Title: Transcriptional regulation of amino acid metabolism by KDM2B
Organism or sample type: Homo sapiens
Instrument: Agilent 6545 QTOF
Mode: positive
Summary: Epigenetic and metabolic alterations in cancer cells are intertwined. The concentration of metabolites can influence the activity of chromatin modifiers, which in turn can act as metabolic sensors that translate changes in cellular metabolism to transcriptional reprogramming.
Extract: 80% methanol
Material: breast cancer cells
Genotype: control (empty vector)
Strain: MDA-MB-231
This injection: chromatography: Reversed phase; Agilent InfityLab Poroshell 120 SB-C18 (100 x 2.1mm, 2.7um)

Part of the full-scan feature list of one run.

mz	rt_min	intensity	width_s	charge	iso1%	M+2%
438.3785	17.69	1.1e6	10	-	-	-
251.0458	17.69	7.1e5	8	1	12	-
436.2602	17.69	3.9e5	10	-	-	-
408.2295	17.70	2.1e5	9	1	29	-
385.3491	17.70	1.9e5	33	-	-	-
384.3465	17.71	2.7e5	3	-	-	-
685.4332	17.72	2.0e5	23	1	51	-
300.2885	17.73	5.1e5	5	1	15	-
553.4288	17.73	2.5e5	10	-	-	-
764.5717	17.74	7.0e5	22	1	52	17
736.5427	17.76	1.3e6	22	1	53	14
702.5332	17.76	1.1e6	9	1	38	10
350.3256	17.76	4.5e5	11	1	21	-
750.5555	17.76	3.8e5	22	1	55	-
586.3974	17.76	3.7e5	74	-	-	-
597.4570	17.76	2.8e5	9	1	43	-
269.2577	17.76	2.2e5	9	-	-	-
641.4826	17.76	1.9e5	8	-	-	-
746.5595	17.77	4.9e5	10	1	42	-
508.4197	17.77	3.4e5	101	-	-	-
395.3551	17.77	2.0e5	11	-	-	-
381.3822	17.78	3.2e5	6	-	-	-
426.3235	17.78	1.7e5	4	2	43	-
309.2893	17.79	5.7e5	11	-	-	-
439.3813	17.79	2.9e5	10	-	-	-
346.2935	17.79	2.4e5	12	-	-	-
417.2984	17.79	2.0e5	22	-	-	-
790.5879	17.79	2.0e5	10	-	-	-
384.4020	17.79	1.6e5	36	-	-	-
367.3341	17.79	1.6e5	7	-	-	-
200.1641	17.80	6.1e5	4	1	11	-
286.2727	17.80	1.7e5	5	-	-	-
251.2361	17.81	3.2e5	5	-	-	-
390.3111	17.81	2.1e5	6	-	-	-
131.9609	17.83	1.8e5	14	-	-	-
903.8200	17.84	3.7e5	56	-	-	-
375.3099	17.84	3.0e5	4	-	-	-
361.3117	17.85	2.4e5	83	-	-	-
297.2783	17.85	2.2e5	19	-	-	-
401.3802	17.85	2.0e5	29	-	-	-
391.2835	17.86	4.8e5	43	-	-	-
471.4774	17.86	1.9e5	39	-	-	-
522.3504	17.87	9.1e5	6	1	36	6
442.4433	17.87	8.8e5	57	1	34	-
477.2909	17.87	5.6e5	6	-	-	-
550.3815	17.87	4.1e5	7	1	37	-
122.9746	17.87	3.5e5	6	-	-	-
301.3200	17.87	3.4e5	4	-	-	-
269.2462	17.87	2.6e5	8	-	-	-
550.6269	17.87	2.4e5	10	1	43	-
578.4124	17.87	1.7e5	6	-	-	-
226.9509	17.87	1.6e5	10	-	-	-
278.2443	17.87	1.6e5	4	-	-	-
509.3179	17.87	1.6e5	4	1	29	-
330.2987	17.88	2.6e5	11	-	-	-
353.2652	17.88	1.7e5	4	-	-	-
356.3507	17.90	1.3e6	6	1	21	-
299.2570	17.91	1.4e6	4	-	-	-
316.2839	17.91	1.3e6	4	1	18	-
281.2463	17.91	5.3e5	6	1	20	-
300.2883	17.91	3.8e5	6	-	-	-
321.2389	17.91	2.4e5	4	-	-	-
354.3350	17.92	4.8e5	6	1	28	-
472.4528	17.93	3.6e5	80	-	-	-
409.3847	17.93	3.6e5	92	-	-	-
429.4390	17.93	2.7e5	40	-	-	-
600.4119	17.93	2.4e5	54	-	-	-
863.7543	17.93	1.7e5	51	-	-	-
571.5282	17.95	4.8e5	32	1	45	13
582.5913	17.97	1.6e6	23	1	39	-
331.2473	17.97	1.2e6	32	-	-	-
671.5631	17.97	9.4e5	55	-	-	-
586.5462	17.97	6.0e5	50	-	-	-
706.5999	17.97	5.2e5	59	1	58	-
470.4741	17.97	5.2e5	33	-	-	-
509.5034	17.97	4.9e5	16	1	33	-
405.2982	17.97	4.0e5	27	1	32	-
370.3663	17.97	3.9e5	5	-	-	-
353.3410	17.97	3.5e5	5	-	-	-
436.4328	17.97	2.8e5	52	-	-	-
638.5342	17.97	2.0e5	48	-	-	-
904.8212	17.97	1.8e5	57	-	-	-
131.9749	17.97	1.6e5	11	-	-	-
559.4919	17.98	1.5e6	50	1	42	-
200.1640	17.98	1.4e6	5	1	13	-
447.3453	17.98	1.2e6	18	-	-	-
476.4118	17.98	1.1e6	60	-	-	-
444.4220	17.98	9.1e5	87	1	32	-
86.0968	17.98	5.9e5	354	-	-	-
216.1586	17.98	4.5e5	5	-	-	-
441.4105	17.98	4.3e5	71	-	-	-
810.7898	17.98	4.1e5	38	1	57	-
468.4578	17.98	4.1e5	31	-	-	-
506.4196	17.98	4.0e5	46	-	-	-
403.3517	17.98	3.4e5	4	1	36	-
349.2583	17.98	3.2e5	32	-	-	-
371.3691	17.98	2.9e5	31	-	-	-
520.4352	17.98	2.5e5	49	-	-	-
215.1636	17.98	2.0e5	6	-	-	-
928.8358	17.99	3.7e5	38	1	70	41
545.4765	17.99	2.8e5	48	1	44	-
914.8198	17.99	1.6e5	35	-	-	-
730.4524	18.01	2.0e5	4	-	-	-
478.3880	18.02	1.0e6	32	-	-	-
386.3040	18.02	4.3e5	4	-	-	-
89.1157	18.02	4.0e5	226	-	-	-
448.3500	18.02	3.4e5	20	-	-	-
385.3487	18.02	2.0e5	36	-	-	-
269.2576	18.02	1.6e5	10	-	-	-
585.5433	18.04	1.2e6	50	-	-	-
116.1434	18.04	8.6e5	55	-	-	-
412.4037	18.04	7.4e5	83	-	-	-
527.4660	18.04	5.8e5	29	1	42	-
902.8172	18.04	4.9e5	72	-	-	-
242.2105	18.04	4.0e5	61	-	-	-
477.4146	18.04	3.8e5	53	-	-	-
400.3771	18.04	2.6e5	7	-	-	-
401.3803	18.04	2.5e5	20	-	-	-
450.3564	18.05	1.8e5	44	-	-	-
376.3411	18.06	6.4e5	6	1	20	-
239.2359	18.06	3.3e5	6	1	19	-
504.4429	18.06	3.2e5	41	1	40	-
374.3063	18.06	3.2e5	4	-	-	-
258.2784	18.06	2.8e5	102	-	-	-
862.7520	18.06	2.4e5	55	-	-	-
431.2073	18.06	2.2e5	4	-	-	-
536.1638	18.07	3.0e5	8	1	42	32
324.3245	18.07	2.7e5	6	-	-	-
673.5645	18.07	2.0e5	48	-	-	-
507.4235	18.07	1.6e5	45	-	-	-
114.0661	18.08	1.7e5	17	-	-	-
509.3724	18.09	3.0e5	5	1	39	-
270.2780	18.09	1.6e5	5	-	-	-
282.2781	18.11	1.1e6	4	-	-	-
408.3667	18.11	4.7e5	13	-	-	-
628.1938	18.12	3.3e5	4	1	42	32
269.2462	18.12	2.0e5	3	-	-	-
452.3928	18.13	9.5e5	13	1	24	-
286.2728	18.13	1.7e5	4	-	-	-
475.2968	18.14	1.2e6	15	1	32	-
492.3233	18.14	7.1e5	13	-	-	-
479.3920	18.14	3.7e5	37	1	19	-
548.3852	18.14	3.1e5	15	1	38	-
709.5969	18.14	2.7e5	22	-	-	-
628.4970	18.15	9.6e5	7	1	38	-
520.3547	18.15	4.4e5	16	1	28	-
122.9746	18.15	4.0e5	22	-	-	-
354.3352	18.18	4.2e5	4	1	27	-
610.6231	18.19	1.0e6	32	1	44	11
344.2246	18.19	5.8e5	18	1	24	-
734.6317	18.19	2.3e5	43	-	-	-
493.3258	18.19	2.1e5	11	-	-	-
716.5515	18.19	2.1e5	7	1	43	-
760.5801	18.19	1.6e5	14	1	48	-
672.5658	18.20	5.5e5	55	-	-	-
638.6539	18.20	3.0e5	41	1	48	-
131.9749	18.20	2.3e5	12	-	-	-
114.0549	18.20	1.6e5	6	-	-	-
637.4680	18.22	1.8e5	8	-	-	-
318.2995	18.23	3.4e5	5	-	-	-
366.3716	18.26	1.6e6	11	1	24	3
567.5718	18.26	3.9e5	30	-	-	-
593.4403	18.26	3.0e5	8	2	59	-
371.3146	18.27	3.1e5	4	-	-	-
134.0349	18.27	2.7e5	72	-	-	-
615.4545	18.27	2.6e5	8	2	58	-
571.4277	18.27	2.5e5	7	2	68	-
587.5474	18.28	2.8e5	34	-	-	-
549.4151	18.28	2.2e5	8	2	66	-
461.3611	18.28	1.7e5	39	-	-	-
407.2784	18.28	1.7e5	4	-	-	-
349.2583	18.29	3.1e5	15	-	-	-
505.3887	18.29	1.9e5	7	2	43	-
403.2493	18.32	6.8e5	8	1	23	35
414.2504	18.32	2.0e5	8	-	-	-
489.3118	18.32	1.8e5	7	1	33	-
355.2511	18.33	5.9e5	9	1	22	-
401.3399	18.33	5.3e5	6	1	28	-
387.2774	18.33	3.5e5	7	-	-	-
369.2303	18.33	2.0e5	10	-	-	-
632.5615	18.33	1.9e5	9	1	37	-
297.2783	18.35	4.6e5	6	1	22	-
315.2887	18.36	1.7e5	6	-	-	-
270.2779	18.37	4.2e5	6	-	-	-
283.2623	18.39	1.1e6	6	1	17	-
300.2884	18.39	3.2e5	6	1	19	-
328.3204	18.39	2.1e5	6	-	-	-
658.5236	18.39	1.8e5	15	1	41	-
588.5553	18.44	9.3e5	92	1	45	-
405.2982	18.46	2.1e5	17	-	-	-
408.3669	18.46	1.9e5	6	-	-	-
308.2935	18.48	3.7e5	6	1	23	-
452.3928	18.48	2.2e5	8	-	-	-
144.9803	18.53	2.6e5	31	-	-	-
246.9428	18.53	2.5e5	24	-	-	-
83.0608	18.54	1.8e5	41	-	-	-
125.9860	18.55	6.9e5	33	-	-	-
374.3256	18.55	3.1e5	8	-	-	-
177.0063	18.56	8.7e5	33	-	-	-
278.9689	18.56	2.2e5	24	-	-	-
